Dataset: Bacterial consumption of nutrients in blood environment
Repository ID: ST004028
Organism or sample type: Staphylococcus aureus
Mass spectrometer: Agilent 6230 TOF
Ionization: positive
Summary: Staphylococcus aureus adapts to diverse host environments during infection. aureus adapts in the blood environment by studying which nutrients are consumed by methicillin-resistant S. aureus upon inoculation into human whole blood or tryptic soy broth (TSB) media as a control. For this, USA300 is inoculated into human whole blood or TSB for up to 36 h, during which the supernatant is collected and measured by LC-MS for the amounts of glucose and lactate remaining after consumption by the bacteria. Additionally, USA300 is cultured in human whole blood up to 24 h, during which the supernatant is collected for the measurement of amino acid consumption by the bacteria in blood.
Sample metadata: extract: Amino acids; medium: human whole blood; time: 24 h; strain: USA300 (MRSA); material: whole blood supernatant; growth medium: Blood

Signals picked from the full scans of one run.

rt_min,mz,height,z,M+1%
3.32,314.289,3.8e4,1,22
3.33,258.221,1.4e5,1,17
3.33,185.132,9.7e4,1,13
3.33,207.113,6.2e4,-,-
3.37,171.187,1.4e5,-,-
3.47,131.163,2.3e5,-,-
3.52,124.086,6.6e4,-,-
3.58,384.156,6.0e4,-,-
3.60,278.215,4.3e4,-,-
3.65,394.356,4.1e4,-,-
3.67,383.151,2.6e5,-,-
3.67,399.310,4.9e4,-,-
3.68,194.120,5.1e4,1,20
3.70,162.079,1.5e5,-,-
3.77,443.339,4.6e4,1,31
3.83,267.082,4.8e4,-,-
3.85,527.162,6.7e4,1,22
3.93,847.551,6.1e4,1,53
4.00,367.242,2.0e5,1,27
4.00,134.118,1.1e5,-,-
4.02,163.086,4.3e5,-,-
4.02,146.070,2.9e5,-,-
4.08,532.400,4.4e4,1,41
4.22,475.329,1.5e5,-,-
4.23,148.044,1.6e5,-,-
4.23,453.347,5.1e4,1,32
4.23,189.071,4.5e4,-,-
4.27,806.568,1.8e5,1,49
4.27,828.551,3.8e4,1,57
4.28,808.584,1.1e5,1,46
4.30,527.163,5.0e4,1,22
4.40,782.571,5.7e5,1,47
4.40,657.324,2.7e5,1,36
4.40,820.529,4.8e4,1,54
4.42,784.584,2.2e5,-,-
4.42,804.552,1.6e5,1,53
4.47,785.588,9.4e4,-,-
4.47,756.554,4.1e4,1,48
4.53,475.329,1.6e5,1,33
4.53,453.347,6.0e4,1,29
4.57,758.571,5.4e5,1,46
4.57,144.983,4.0e4,-,-
4.62,780.553,2.1e5,1,47
4.65,796.530,6.0e4,1,49
4.67,341.051,9.0e4,1,14
4.67,516.248,6.3e4,1,42
4.72,106.045,1.2e5,-,-
4.73,77.078,6.6e4,-,-
4.73,57.020,5.0e4,-,-
4.77,105.042,2.3e6,-,-
4.77,122.058,2.2e6,-,-
4.77,64.016,1.3e6,1,3
4.77,81.031,7.9e5,-,-
4.77,139.074,5.1e5,1,8
4.77,180.101,2.0e5,-,-
4.77,152.064,4.6e4,-,-
4.77,269.029,4.0e4,-,-
4.77,174.041,4.0e4,-,-
4.77,164.089,3.9e4,-,-
4.78,173.080,8.3e4,-,-
4.82,79.990,2.0e5,-,-
4.85,76.076,1.5e6,-,-
4.88,426.361,1.0e5,1,27
4.88,537.398,7.2e4,-,-
4.88,428.376,3.7e4,-,-
4.91,400.345,7.5e4,1,28
4.91,424.351,4.4e4,-,-
4.93,283.045,1.4e5,1,12
4.93,97.005,1.3e5,-,-
4.93,138.036,6.7e4,-,-
4.93,121.016,5.5e4,-,-
4.95,87.091,3.7e4,-,-
5.00,328.144,5.5e4,1,22
5.01,265.089,4.8e5,1,11
5.03,287.072,6.6e4,-,-
5.05,205.100,6.1e5,1,14
5.05,760.583,1.5e5,1,40
5.05,246.127,9.9e4,-,-
5.05,252.113,4.5e4,-,-
5.06,786.600,8.2e4,1,48
5.06,188.072,6.5e4,-,-
5.06,175.074,6.3e4,-,-
5.06,810.599,5.8e4,1,49
5.06,263.142,5.2e4,-,-
5.06,179.103,4.7e4,-,-
5.08,166.088,2.5e6,1,10
5.08,207.115,6.7e5,1,13
5.08,224.131,3.1e5,1,15
5.08,134.045,2.2e5,1,5
5.08,120.082,1.3e5,-,-
5.10,294.161,1.7e5,1,20
5.11,247.148,2.5e6,1,17
5.11,182.083,3.4e5,1,14
5.11,223.110,8.7e4,-,-
5.11,274.277,6.4e4,1,19
5.11,240.127,4.0e4,1,23
5.11,280.144,3.9e4,-,-
5.13,150.059,2.9e5,-,-
5.13,190.146,1.7e5,-,-
5.13,701.561,1.1e5,1,47
